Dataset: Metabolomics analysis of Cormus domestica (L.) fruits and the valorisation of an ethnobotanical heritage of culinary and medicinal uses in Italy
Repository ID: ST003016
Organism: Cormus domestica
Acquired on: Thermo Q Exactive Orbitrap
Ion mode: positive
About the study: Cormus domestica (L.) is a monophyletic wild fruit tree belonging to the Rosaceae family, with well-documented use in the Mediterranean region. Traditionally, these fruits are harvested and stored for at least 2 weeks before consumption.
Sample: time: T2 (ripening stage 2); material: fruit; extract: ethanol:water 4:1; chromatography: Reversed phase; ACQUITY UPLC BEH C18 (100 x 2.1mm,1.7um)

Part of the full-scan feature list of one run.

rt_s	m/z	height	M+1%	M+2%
748	84.960	1.7e7	-	-
750	116.986	9.8e7	-	-
751	87.080	5.4e7	-	-
751	133.034	7.0e7	-	-
752	116.986	9.4e7	-	-
752	90.977	3.1e7	-	-
756	133.034	7.2e7	-	-
756	130.159	1.4e7	-	-
756	87.080	5.5e7	-	-
757	90.977	3.2e7	-	-
758	133.034	7.6e7	-	-
758	102.128	1.8e7	-	-
758	226.951	2.5e7	4	-
758	158.964	1.3e7	-	-
758	301.141	1.2e7	-	-
759	116.986	9.7e7	-	-
759	87.080	4.9e7	-	-
760	116.986	9.6e7	-	-
762	553.459	4.6e7	39	8
762	74.096	2.4e7	-	-
763	87.080	5.0e7	-	-
763	90.977	3.1e7	-	-
763	88.112	1.3e7	-	-
767	87.080	5.3e7	-	-
770	133.034	7.9e7	-	-
771	87.080	6.1e7	-	-
771	116.986	1.0e8	-	-
774	116.986	1.1e8	-	-
776	116.986	1.1e8	-	-
778	116.986	1.3e8	-	-
779	149.012	1.9e8	-	-
779	116.986	1.6e8	-	-
779	133.034	9.0e7	-	-
779	172.979	5.5e7	-	-
780	165.061	1.7e7	12	17
781	133.034	9.5e7	13	1
781	84.960	4.1e7	-	-
782	181.038	2.0e7	-	-
782	135.032	1.9e7	4	-
782	172.979	1.3e8	-	-
783	84.960	5.7e7	-	-
783	125.986	1.6e7	-	-
783	101.008	1.2e7	-	-
783	149.012	3.4e8	-	-
783	116.986	3.2e8	2	1
783	158.012	2.0e7	-	-
784	103.007	1.8e7	3	-
785	134.996	3.4e7	-	-
785	120.979	1.9e7	-	-
785	177.007	1.4e7	-	-
785	150.015	1.2e7	-	-
786	172.979	2.9e8	3	57
786	176.974	1.1e8	7	-
786	140.952	1.1e8	-	-
786	142.949	5.8e7	16	67
786	181.979	3.5e7	5	54
786	149.953	2.3e7	4	54
786	175.985	2.1e7	5	37
786	270.910	2.0e7	5	58
786	166.985	2.0e7	-	-
786	326.903	1.1e7	7	108
787	185.974	1.3e7	-	-
787	175.976	2.2e7	7	-
790	87.080	6.8e7	6	-
790	153.070	1.6e7	-	-
791	101.096	3.0e7	-	-
791	172.979	2.1e8	-	-
792	87.080	7.1e7	-	-
792	75.044	1.4e7	-	-
795	87.080	3.3e7	-	-
795	126.981	7.7e7	-	-
797	126.981	8.5e7	2	46
797	171.979	3.0e7	-	-
797	164.984	5.3e7	-	-
797	135.982	2.7e7	3	40
797	151.005	2.0e7	-	-
797	144.982	1.4e7	5	46
797	173.977	1.3e7	-	-
798	132.958	2.4e7	2	-
798	139.953	1.4e7	-	-
798	173.985	1.2e7	-	-
798	118.979	3.0e7	-	-
809	163.977	2.6e7	-	-
809	173.029	2.0e7	-	-
814	145.049	2.0e7	-	-
